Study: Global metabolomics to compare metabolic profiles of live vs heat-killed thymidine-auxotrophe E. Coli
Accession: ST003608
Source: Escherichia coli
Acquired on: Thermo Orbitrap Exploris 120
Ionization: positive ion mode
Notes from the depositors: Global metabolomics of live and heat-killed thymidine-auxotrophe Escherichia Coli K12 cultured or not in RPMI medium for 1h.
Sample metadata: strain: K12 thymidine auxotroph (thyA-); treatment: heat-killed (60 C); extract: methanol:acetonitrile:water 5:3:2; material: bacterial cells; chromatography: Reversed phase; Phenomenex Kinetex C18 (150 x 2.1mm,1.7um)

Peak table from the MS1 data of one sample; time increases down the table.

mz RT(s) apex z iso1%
68.993 2 1.5e5 - -
90.507 2 2.6e5 - -
141.959 4 8.4e5 - -
110.542 4 7.2e4 - -
102.034 5 4.7e5 - -
90.507 5 2.5e5 - -
89.008 5 1.1e5 - -
184.986 5 2.3e5 - -
97.515 6 3.3e5 - -
111.020 6 8.9e5 - -
110.522 6 1.4e5 - -
184.986 6 2.4e5 - -
181.996 6 6.9e4 - -
101.011 6 3.6e4 - -
81.521 7 7.7e5 - -
102.034 8 4.4e5 - -
184.986 8 2.9e5 - -
68.994 8 1.1e5 - -
112.520 8 4.2e4 - -
77.999 10 1.9e5 - -
91.505 10 1.5e5 - -
112.520 10 5.6e4 - -
184.986 10 3.1e5 - -
68.993 10 8.2e4 - -
111.550 11 9.5e4 - -
101.012 11 4.8e4 - -
119.536 11 1.6e5 - -
68.994 11 7.7e4 - -
131.974 12 1.7e5 - -
108.518 12 9.4e4 - -
90.507 13 4.4e5 - -
98.014 13 1.9e5 - -
112.018 13 5.4e5 - -
176.972 13 3.6e5 - -
159.962 13 4.6e4 - -
115.964 14 1.0e5 - -
161.970 14 6.3e4 - -
102.034 15 4.2e5 - -
131.974 15 1.8e5 - -
100.510 15 8.2e5 - -
